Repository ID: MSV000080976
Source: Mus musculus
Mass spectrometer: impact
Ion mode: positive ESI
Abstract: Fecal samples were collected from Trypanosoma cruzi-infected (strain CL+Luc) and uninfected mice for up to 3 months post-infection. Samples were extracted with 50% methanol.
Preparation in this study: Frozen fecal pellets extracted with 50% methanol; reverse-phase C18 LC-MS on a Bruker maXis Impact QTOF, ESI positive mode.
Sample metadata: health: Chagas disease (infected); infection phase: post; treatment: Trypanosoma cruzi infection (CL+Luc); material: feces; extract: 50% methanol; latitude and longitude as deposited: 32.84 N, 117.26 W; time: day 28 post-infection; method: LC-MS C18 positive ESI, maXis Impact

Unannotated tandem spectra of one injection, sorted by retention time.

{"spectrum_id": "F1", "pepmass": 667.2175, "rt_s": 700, "peaks": [[226.9534, 892], [233.1771, 214], [381.2336, 214], [409.2677, 253], [431.2798, 239], [475.3123, 487], [504.3283, 217], [505.3326, 312], [533.3467, 228], [663.4364, 735], [663.6984, 496], [663.9443, 999], [664.1964, 335], [664.4373, 664]]}

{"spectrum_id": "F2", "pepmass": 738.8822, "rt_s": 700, "peaks": [[117.0960, 265], [351.2264, 164], [373.2441, 185], [402.2630, 218], [409.2676, 295], [431.2851, 289], [438.2899, 431], [447.2908, 222], [460.3083, 212], [467.3095, 384], [467.8119, 174], [489.3207, 274], [496.3262, 246], [496.8343, 175], [505.3370, 182], [518.3419, 202], [525.3594, 185], [547.3721, 244], [679.4632, 264], [723.4866, 166], [735.4977, 263], [735.8432, 219], [736.1761, 271], [736.2511, 154], [736.4885, 803], [736.7400, 999], [736.9877, 824], [737.2435, 638]]}

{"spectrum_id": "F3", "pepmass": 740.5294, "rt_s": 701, "peaks": [[380.2515, 454], [389.2547, 419], [402.2632, 372], [431.2855, 585], [438.2924, 492], [447.2969, 347], [460.3056, 511], [467.3097, 548], [467.8141, 363], [489.3245, 467], [496.3402, 582], [496.8321, 402], [665.4428, 434], [679.4641, 416], [723.4911, 379], [725.4962, 538], [736.7417, 470], [736.9897, 999], [737.2482, 794], [737.5054, 813], [738.5040, 361]]}

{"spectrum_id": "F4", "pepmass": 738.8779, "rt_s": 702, "peaks": [[380.2488, 156], [402.2623, 270], [409.2679, 174], [431.2893, 201], [433.2766, 181], [438.2848, 204], [438.7876, 203], [447.2989, 178], [460.3052, 319], [467.3104, 293], [489.3298, 271], [489.8255, 192], [518.3474, 293], [525.3512, 223], [547.8756, 178], [563.3749, 153], [621.4139, 153], [679.4643, 166], [680.4665, 157], [720.8332, 145], [735.4961, 312], [735.8423, 338], [736.0050, 168], [736.1751, 205], [736.4945, 631], [736.7415, 999], [736.9957, 903], [737.2448, 518]]}

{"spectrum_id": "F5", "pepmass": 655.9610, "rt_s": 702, "peaks": [[439.2892, 179], [468.3136, 182], [504.3331, 178], [562.3726, 167], [652.4399, 741], [652.6436, 194], [652.6931, 951], [652.9357, 999], [653.1901, 650], [653.4382, 584], [653.9761, 184]]}

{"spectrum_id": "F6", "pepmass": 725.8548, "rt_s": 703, "peaks": [[117.0937, 193], [157.1089, 157], [186.1294, 167], [380.2513, 258], [389.2536, 193], [409.2699, 322], [429.2908, 145], [438.2908, 414], [438.7950, 243], [447.2963, 261], [467.3137, 286], [496.3349, 413], [505.3344, 167], [525.3551, 166], [554.3765, 159], [563.3798, 209], [621.4236, 172], [679.4619, 288], [706.1539, 999], [706.4878, 932], [706.8228, 525], [707.1557, 199], [707.4924, 142], [722.4882, 146]]}

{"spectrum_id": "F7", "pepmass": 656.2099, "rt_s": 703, "peaks": [[158.9693, 442], [216.9268, 339], [226.9557, 483], [381.2462, 409], [409.2714, 369], [540.8632, 295], [569.8864, 358], [613.4056, 335], [641.6788, 387], [652.4365, 461], [652.6877, 660], [652.9388, 999], [653.2006, 667], [653.4391, 859], [654.1247, 361]]}

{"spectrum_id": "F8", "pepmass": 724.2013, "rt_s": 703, "peaks": [[186.1293, 219], [313.2040, 215], [380.2499, 311], [389.2518, 363], [409.2693, 464], [409.7702, 223], [438.2895, 602], [438.7926, 296], [447.2992, 233], [467.3141, 490], [496.3331, 473], [496.8341, 326], [505.3423, 344], [525.3541, 339], [563.3794, 354], [583.3973, 240], [679.4661, 277], [680.4675, 232], [706.1545, 999], [706.4900, 686], [706.8220, 315], [720.8326, 895], [721.1650, 960], [721.4982, 718], [721.8325, 447], [722.1616, 231], [722.2342, 276], [722.4858, 339]]}

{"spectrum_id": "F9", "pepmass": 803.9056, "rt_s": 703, "peaks": [[117.0951, 599], [226.9568, 470], [371.2403, 380], [439.2869, 298], [467.3163, 329], [468.8093, 360], [504.3327, 435], [620.9238, 372], [706.4962, 325], [725.5027, 936], [725.8535, 396], [726.1769, 623], [726.4987, 392], [740.1798, 838], [740.5084, 639], [740.8438, 635], [754.8494, 999], [755.1879, 964], [755.5160, 466], [755.8523, 306], [800.5839, 345]]}

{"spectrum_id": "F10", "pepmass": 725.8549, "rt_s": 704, "peaks": [[117.0955, 602], [313.2048, 360], [380.2498, 516], [389.2578, 484], [409.2709, 754], [438.2922, 978], [438.7956, 490], [447.2963, 756], [467.3143, 777], [467.8124, 379], [496.3359, 868], [505.3347, 380], [525.3571, 588], [525.8575, 393], [554.3732, 693], [563.3802, 573], [621.4187, 494], [679.4672, 716], [706.1537, 999], [706.4919, 821], [706.8253, 476]]}

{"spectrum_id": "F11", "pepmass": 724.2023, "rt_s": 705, "peaks": [[117.0962, 420], [313.2018, 316], [371.2418, 324], [380.2526, 539], [389.2534, 437], [409.2697, 776], [409.7763, 321], [438.2918, 831], [438.7972, 345], [439.2969, 268], [447.2977, 629], [467.3105, 705], [467.8146, 322], [496.3339, 895], [496.8388, 414], [505.3393, 419], [525.3498, 498], [563.3804, 441], [621.4218, 582], [679.4637, 663], [706.1530, 504], [706.4905, 456], [720.8209, 680], [721.1635, 999], [721.4949, 673], [721.8330, 391]]}

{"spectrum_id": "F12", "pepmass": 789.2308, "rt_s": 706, "peaks": [[89.0647, 148], [158.9709, 168], [380.2541, 246], [389.2508, 138], [417.2676, 166], [437.2848, 145], [438.2940, 168], [446.2944, 133], [467.3121, 156], [475.3124, 151], [496.3393, 115], [511.3421, 186], [679.4691, 205], [725.5041, 669], [725.8352, 456], [726.1688, 429], [726.5057, 160], [740.1748, 617], [740.5137, 999], [740.8505, 889], [741.1664, 226], [741.8474, 117], [769.5353, 306], [769.8626, 174], [774.8286, 120], [785.2068, 139], [786.5474, 170]]}

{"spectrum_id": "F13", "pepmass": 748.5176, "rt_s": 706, "peaks": [[725.5043, 812], [725.8377, 999], [726.1705, 555], [726.5037, 290], [726.8406, 181], [727.1765, 44], [745.5162, 32], [746.1658, 33]]}

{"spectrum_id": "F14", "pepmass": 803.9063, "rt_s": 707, "peaks": [[157.1266, 289], [186.1281, 303], [226.9544, 628], [235.1703, 279], [438.2947, 317], [439.2822, 505], [468.3007, 314], [496.8156, 286], [584.8942, 377], [725.4973, 999], [725.8369, 713], [726.1628, 752], [740.1796, 840], [740.5067, 924], [740.8448, 804], [788.8766, 268], [789.2100, 307]]}

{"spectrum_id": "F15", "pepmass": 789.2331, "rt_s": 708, "peaks": [[117.0958, 202], [409.2726, 156], [438.2863, 213], [446.2905, 259], [447.2955, 164], [460.3113, 152], [463.2890, 177], [475.3115, 321], [475.8210, 192], [505.3395, 162], [533.3481, 255], [563.3660, 154], [591.8927, 152], [621.4282, 152], [679.4578, 206], [725.5046, 691], [725.8376, 999], [726.1635, 693], [726.4634, 186], [740.1800, 586], [740.5116, 963], [740.8457, 510], [741.1813, 496], [741.5111, 169], [767.5131, 148], [774.5341, 160]]}

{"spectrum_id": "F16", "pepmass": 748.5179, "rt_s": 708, "peaks": [[725.5022, 877], [725.8372, 999], [726.1718, 658], [726.5055, 333], [726.8371, 131], [727.1688, 30], [744.8485, 32], [745.5093, 27], [745.8303, 27]]}

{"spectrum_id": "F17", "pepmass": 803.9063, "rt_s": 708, "peaks": [[177.1207, 321], [226.9559, 539], [497.3274, 450], [725.4359, 311], [725.4971, 999], [725.8452, 942], [726.1763, 553], [740.1789, 814], [740.5125, 960], [740.8458, 503], [741.1819, 375], [774.2137, 403], [789.2045, 360], [789.5259, 364]]}

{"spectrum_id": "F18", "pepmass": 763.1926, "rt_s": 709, "peaks": [[86.1020, 51], [132.1050, 109], [133.1085, 23], [226.9558, 22], [351.2287, 26], [438.2950, 22], [621.4154, 31], [706.1610, 41], [725.4949, 79], [725.7444, 27], [725.8402, 50], [740.1774, 804], [740.3894, 29], [740.4371, 40], [740.5128, 999], [740.6277, 24], [740.7034, 31], [740.8451, 688], [741.1779, 330], [741.5162, 168], [741.8091, 25], [741.8536, 57], [759.5210, 195], [759.8604, 235], [759.9992, 24], [760.1962, 133], [760.5348, 49], [761.5297, 35]]}

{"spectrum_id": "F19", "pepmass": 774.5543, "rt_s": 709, "peaks": [[87.0514, 72], [117.0953, 123], [132.1048, 195], [172.1073, 71], [175.1373, 71], [197.1187, 77], [201.1358, 83], [361.2201, 75], [366.2376, 76], [409.2700, 156], [438.2921, 109], [482.3237, 114], [496.3322, 152], [540.3627, 71], [656.4175, 81], [709.4711, 88], [725.5016, 853], [725.8407, 999], [726.1719, 755], [726.5026, 381], [726.8395, 136], [727.1791, 85], [754.8585, 277], [755.1868, 198], [771.5268, 78], [772.3082, 94], [772.5291, 113]]}

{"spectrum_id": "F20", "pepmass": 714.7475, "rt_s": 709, "peaks": [[117.0951, 372], [157.1090, 203], [175.1357, 368], [186.1277, 191], [313.2038, 227], [351.2254, 299], [371.2447, 186], [380.2485, 541], [380.7536, 179], [389.2539, 444], [409.2704, 582], [409.7712, 292], [438.2940, 999], [438.7909, 437], [447.2939, 566], [467.3150, 799], [467.8156, 288], [468.3170, 222], [496.3321, 562], [496.8411, 500], [505.3370, 230], [525.3551, 601], [525.8597, 226], [554.3747, 344], [554.8804, 195], [621.4209, 253], [679.4712, 239], [711.4686, 195]]}

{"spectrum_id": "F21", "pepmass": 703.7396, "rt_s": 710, "peaks": [[226.9537, 587], [233.1810, 348], [504.3127, 408], [666.9550, 371], [667.6955, 367], [688.9412, 353], [689.2115, 628], [700.2200, 692], [700.4602, 999], [700.7172, 894], [700.9681, 413], [701.4961, 614], [701.8162, 413], [702.1384, 591]]}

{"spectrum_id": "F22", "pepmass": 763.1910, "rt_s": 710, "peaks": [[86.1006, 42], [132.1053, 110], [226.9502, 34], [366.2362, 29], [371.2343, 28], [438.2926, 35], [447.2940, 30], [467.3129, 46], [525.3575, 30], [621.4208, 31], [725.5090, 96], [725.8353, 85], [726.1605, 43], [740.1794, 999], [740.2962, 30], [740.5129, 993], [740.8463, 649], [741.1808, 329], [741.5152, 165], [741.8669, 28], [759.5284, 358], [759.8619, 465], [760.1956, 288], [760.5291, 156], [760.8709, 77], [761.2747, 32]]}

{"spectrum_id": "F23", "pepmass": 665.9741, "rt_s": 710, "peaks": [[158.9684, 324], [226.9527, 568], [438.2995, 430], [467.3194, 331], [620.4274, 269], [645.4314, 500], [645.6930, 269], [645.9479, 420], [662.4587, 341], [662.9507, 437], [663.1285, 379], [663.4243, 999], [664.4609, 396]]}

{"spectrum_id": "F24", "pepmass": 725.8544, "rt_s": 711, "peaks": [[117.0941, 416], [351.2307, 410], [380.2497, 658], [389.2521, 572], [409.2702, 812], [438.2914, 999], [438.7958, 439], [447.2971, 664], [467.3147, 816], [467.8139, 466], [496.3347, 848], [496.8362, 424], [505.3379, 512], [525.3539, 750], [554.3757, 449], [563.3801, 527], [621.4210, 426], [679.4641, 546]]}

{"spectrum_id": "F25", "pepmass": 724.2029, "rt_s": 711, "peaks": [[117.0958, 287], [175.1363, 281], [186.1292, 300], [313.2031, 313], [380.2488, 594], [389.2545, 552], [409.2688, 705], [409.7716, 456], [438.2918, 999], [438.7942, 474], [447.3001, 619], [467.3105, 779], [467.8138, 503], [496.3351, 815], [496.8339, 502], [505.3354, 369], [525.3546, 652], [525.8536, 526], [554.3766, 512], [563.3802, 404], [583.3989, 331], [612.4166, 298], [621.4173, 500], [679.4644, 816], [703.7187, 310], [704.2311, 280]]}

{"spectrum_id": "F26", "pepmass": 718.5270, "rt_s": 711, "peaks": [[117.0955, 214], [157.1081, 205], [175.1365, 251], [186.1271, 260], [342.2219, 220], [351.2305, 281], [380.2502, 745], [389.2537, 534], [409.2719, 729], [409.7721, 253], [438.2895, 824], [438.7961, 570], [447.2946, 563], [467.3121, 762], [467.8134, 388], [496.3321, 716], [496.8353, 280], [505.3392, 325], [525.3512, 497], [525.8564, 354], [554.3751, 324], [612.4150, 264], [679.4625, 249], [703.7292, 204], [714.7386, 260], [714.9825, 999], [715.2339, 707], [715.4810, 334]]}

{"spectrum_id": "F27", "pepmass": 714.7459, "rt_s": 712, "peaks": [[117.0957, 442], [175.1375, 305], [186.1265, 422], [313.2050, 227], [371.2427, 229], [380.2497, 507], [380.7538, 341], [389.2532, 555], [409.2735, 953], [409.7698, 301], [438.2935, 999], [438.7932, 333], [447.2940, 432], [467.3123, 962], [467.8162, 489], [496.3317, 737], [496.8362, 245], [505.3354, 300], [525.3552, 644], [525.8574, 217], [554.3763, 634], [554.8715, 284], [563.3832, 269], [583.3997, 272], [603.4101, 213], [612.4177, 250], [621.4156, 273], [679.4670, 278]]}

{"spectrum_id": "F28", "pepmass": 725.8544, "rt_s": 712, "peaks": [[380.2511, 469], [389.2540, 499], [409.2727, 878], [409.7704, 407], [438.2913, 803], [438.7941, 364], [447.2971, 636], [467.3144, 999], [467.8130, 378], [496.3321, 736], [496.8351, 457], [505.3368, 416], [525.3555, 604], [554.3713, 476], [563.3807, 436], [621.4224, 496], [679.4623, 626]]}

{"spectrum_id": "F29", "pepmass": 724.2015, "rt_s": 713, "peaks": [[117.0964, 352], [175.1375, 363], [351.2331, 329], [380.2523, 647], [389.2543, 476], [409.2711, 787], [409.7722, 372], [438.2950, 726], [438.7939, 622], [447.2966, 937], [467.3134, 999], [467.8167, 413], [496.3337, 706], [496.8372, 471], [505.3407, 476], [525.3536, 550], [525.8543, 425], [554.3760, 427], [563.3830, 658], [621.4187, 643], [679.4629, 710], [680.4759, 297], [703.9783, 366]]}

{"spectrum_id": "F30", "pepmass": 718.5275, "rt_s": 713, "peaks": [[117.0952, 337], [175.1366, 249], [351.2267, 284], [380.2512, 654], [389.2534, 519], [409.2699, 657], [409.7726, 371], [438.2909, 999], [438.7942, 456], [447.2968, 488], [467.3149, 663], [467.8135, 409], [496.3361, 718], [496.8347, 302], [505.3340, 306], [525.3541, 610], [525.8544, 366], [554.3754, 357], [554.8774, 302], [583.3935, 207], [621.4207, 192], [679.4669, 222], [703.4736, 183], [703.7243, 318], [714.7338, 220], [714.9792, 859], [715.2308, 569], [715.4863, 422]]}

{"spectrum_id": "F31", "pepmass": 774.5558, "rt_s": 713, "peaks": [[117.0971, 102], [157.1081, 144], [186.1298, 130], [366.2353, 128], [380.2464, 114], [389.2494, 112], [395.7549, 111], [424.2834, 150], [438.7914, 107], [453.2994, 111], [453.7914, 108], [467.3123, 147], [477.3091, 134], [482.3146, 197], [496.3330, 143], [496.8320, 96], [505.3376, 98], [511.3455, 107], [525.3551, 117], [540.3660, 93], [569.8823, 149], [725.5056, 598], [725.8352, 999], [726.1700, 910], [726.5068, 292], [771.8773, 104], [772.5252, 118], [773.0223, 133]]}

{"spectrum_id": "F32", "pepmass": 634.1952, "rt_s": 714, "peaks": [[158.9674, 401], [176.0686, 419], [182.9709, 345], [226.9554, 999], [630.6678, 362]]}

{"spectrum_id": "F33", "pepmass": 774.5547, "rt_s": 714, "peaks": [[117.0959, 111], [157.1227, 116], [366.2375, 130], [380.2475, 121], [409.2664, 112], [419.2604, 115], [424.2712, 136], [431.2892, 118], [453.2959, 188], [482.3114, 135], [482.8207, 141], [496.3297, 127], [511.8406, 155], [540.8561, 113], [554.3667, 122], [563.3782, 121], [679.4669, 148], [725.5049, 693], [725.8384, 999], [726.1699, 729], [726.5078, 240], [726.8438, 188], [738.5073, 123], [772.5254, 142], [773.0000, 122]]}

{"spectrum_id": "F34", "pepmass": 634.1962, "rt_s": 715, "peaks": [[226.9539, 999], [504.3297, 431], [631.4496, 436], [632.4631, 611]]}

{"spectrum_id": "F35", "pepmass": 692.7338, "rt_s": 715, "peaks": [[197.1177, 347], [216.9267, 347], [226.9541, 395], [496.8268, 344], [497.3306, 311], [548.8589, 351], [656.1944, 300], [677.9608, 387], [678.3021, 286], [688.9550, 304], [689.2105, 999], [689.4585, 815], [689.7120, 626], [689.9935, 326]]}

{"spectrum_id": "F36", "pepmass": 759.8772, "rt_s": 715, "peaks": [[86.1036, 145], [117.0951, 222], [118.0952, 110], [132.1100, 177], [226.9538, 118], [371.2478, 168], [380.2416, 128], [393.2560, 114], [438.2940, 165], [447.2957, 113], [460.8029, 106], [467.3146, 126], [489.3240, 169], [496.3327, 134], [496.8332, 119], [525.3519, 148], [563.3868, 158], [576.3828, 111], [679.4614, 119], [714.7354, 114], [714.9921, 176], [725.5175, 164], [737.5013, 152], [740.1154, 110], [740.1790, 622], [740.5081, 999], [740.8481, 708], [741.1844, 168]]}

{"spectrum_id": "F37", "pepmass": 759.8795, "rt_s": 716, "peaks": [[87.0449, 166], [132.1063, 468], [186.1286, 293], [351.2317, 164], [380.2377, 147], [389.2553, 248], [431.2862, 235], [433.2822, 151], [460.8124, 151], [467.3131, 315], [489.3226, 402], [496.3356, 351], [505.3458, 255], [518.3510, 184], [525.3510, 188], [621.4327, 178], [679.4584, 215], [692.9694, 151], [737.5066, 151], [740.1760, 655], [740.5110, 999], [740.8389, 763], [741.1718, 375], [756.5132, 177], [757.5305, 195]]}

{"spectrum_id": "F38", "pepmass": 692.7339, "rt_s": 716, "peaks": [[172.1132, 618], [397.2569, 490], [418.2635, 478], [431.2873, 557], [469.9667, 557], [496.3422, 478], [570.8726, 654], [584.3839, 660], [656.2055, 787], [677.9493, 509], [678.1965, 526], [678.4515, 563], [689.2100, 999], [689.4698, 853], [689.7203, 714], [691.1368, 569]]}

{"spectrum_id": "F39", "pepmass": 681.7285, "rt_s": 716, "peaks": [[157.1250, 113], [645.7025, 103], [666.2079, 87], [666.9546, 119], [667.2012, 192], [667.4480, 197], [667.7171, 89], [677.9595, 136], [678.1116, 81], [678.2092, 999], [678.4586, 583], [678.7079, 384], [678.9499, 207], [679.2048, 109], [679.4594, 264], [680.1287, 89]]}

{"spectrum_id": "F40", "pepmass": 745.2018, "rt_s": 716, "peaks": [[496.3355, 20], [703.7289, 40], [725.3952, 22], [725.5004, 914], [725.8365, 999], [725.9868, 40], [726.1721, 623], [726.2444, 34], [726.5046, 279], [726.8405, 107], [727.1746, 37], [741.1830, 24], [741.5125, 106], [741.8517, 46], [743.5051, 26]]}

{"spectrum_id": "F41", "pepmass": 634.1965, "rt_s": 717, "peaks": [[158.9684, 509], [176.0687, 387], [226.9550, 999], [489.3307, 322], [518.3427, 299], [631.4343, 371]]}

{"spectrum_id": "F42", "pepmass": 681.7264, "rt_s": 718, "peaks": [[216.9297, 141], [432.2713, 136], [584.8809, 132], [666.9492, 149], [667.2086, 239], [667.4452, 278], [678.1377, 137], [678.2060, 923], [678.4489, 999], [678.7057, 550], [678.7863, 142], [678.9594, 172], [679.4580, 689]]}

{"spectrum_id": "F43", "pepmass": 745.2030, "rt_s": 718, "peaks": [[186.1259, 20], [380.2512, 25], [389.2511, 32], [409.2697, 21], [409.7748, 22], [438.7937, 28], [447.2941, 24], [467.3108, 25], [496.8294, 24], [554.3757, 21], [703.7146, 24], [725.3893, 25], [725.5004, 900], [725.7292, 34], [725.8369, 999], [725.9911, 20], [726.1719, 608], [726.5012, 225], [726.8428, 112], [727.1645, 31], [737.5087, 21], [741.1788, 38], [741.5097, 74], [741.8512, 34], [742.7657, 24], [743.0139, 51], [743.2611, 35], [743.5056, 20]]}

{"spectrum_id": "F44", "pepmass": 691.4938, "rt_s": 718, "peaks": [[410.2556, 281], [431.2801, 262], [446.2843, 227], [446.7927, 207], [496.3356, 218], [656.2012, 314], [670.9626, 461], [671.2012, 470], [688.4776, 374], [688.7026, 289], [688.9568, 999], [689.2054, 644], [689.4606, 598]]}

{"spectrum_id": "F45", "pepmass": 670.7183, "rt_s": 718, "peaks": [[446.2932, 67], [634.1832, 69], [655.9378, 204], [656.1833, 192], [656.4396, 152], [656.7092, 115], [666.9513, 64], [667.1996, 950], [667.4489, 999], [667.7022, 868], [667.8013, 155], [667.9490, 323], [668.0654, 67], [668.1283, 85], [668.2052, 171], [668.4583, 134], [668.7850, 56], [669.1124, 74]]}

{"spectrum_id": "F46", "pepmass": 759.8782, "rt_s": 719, "peaks": [[99.0850, 517], [117.0961, 468], [375.2368, 465], [380.2519, 583], [402.2635, 829], [409.2712, 904], [431.2845, 724], [438.2909, 754], [447.2974, 616], [460.3105, 498], [460.8081, 599], [467.3111, 491], [489.3262, 567], [496.3381, 504], [496.8363, 468], [518.3475, 609], [740.1749, 786], [740.5114, 999], [744.8460, 501]]}

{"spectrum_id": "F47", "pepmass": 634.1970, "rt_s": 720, "peaks": [[90.9825, 323], [158.9667, 524], [176.0705, 500], [226.9539, 999], [409.2656, 348], [432.2733, 475], [496.3268, 389], [519.3406, 446], [554.3672, 344], [605.3959, 336], [632.4378, 373]]}

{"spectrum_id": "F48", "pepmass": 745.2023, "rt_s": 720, "peaks": [[175.1378, 40], [380.2485, 41], [380.7607, 36], [389.2536, 36], [409.2726, 33], [438.2879, 57], [447.3000, 37], [467.3100, 34], [467.7992, 33], [496.3314, 48], [505.3346, 40], [525.3517, 39], [554.8801, 44], [679.4607, 51], [725.5030, 708], [725.7177, 44], [725.8369, 999], [725.9904, 40], [726.1681, 546], [726.5044, 273], [726.8389, 97], [727.1676, 37], [737.5075, 35], [741.4954, 36], [742.4960, 40], [742.7678, 32], [743.0147, 64], [743.4965, 45]]}

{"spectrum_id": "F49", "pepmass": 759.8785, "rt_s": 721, "peaks": [[117.0963, 529], [226.9549, 585], [380.2435, 485], [402.2632, 867], [431.2864, 661], [433.2809, 605], [438.2923, 816], [447.2973, 686], [460.3023, 999], [467.3150, 938], [489.3268, 869], [496.3338, 490], [518.8511, 493], [547.3644, 488], [621.4219, 498], [740.1890, 501], [740.2510, 625], [740.4961, 506]]}

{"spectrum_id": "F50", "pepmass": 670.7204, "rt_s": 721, "peaks": [[226.9549, 136], [416.9343, 92], [417.2708, 87], [446.2859, 99], [504.3345, 114], [533.3503, 87], [655.9441, 132], [656.1882, 136], [656.4415, 143], [666.9552, 186], [667.2064, 701], [667.4511, 999], [667.7009, 631], [667.7883, 151], [667.9579, 271], [668.1167, 84], [668.4641, 170]]}

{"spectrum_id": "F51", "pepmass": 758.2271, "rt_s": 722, "peaks": [[157.1281, 547], [380.2495, 547], [402.2641, 753], [409.2684, 797], [409.7769, 665], [431.2914, 884], [433.2815, 736], [438.2900, 904], [460.3052, 631], [467.3193, 668], [467.8150, 537], [496.3311, 854], [496.8278, 621], [525.8575, 526], [563.3777, 563], [576.3787, 574], [612.4209, 648], [679.4653, 510], [737.5129, 537], [739.9907, 533], [740.2467, 729], [740.5239, 709], [754.5060, 496], [754.7665, 999], [754.8510, 726], [755.0087, 881], [755.5096, 962], [756.1965, 510]]}
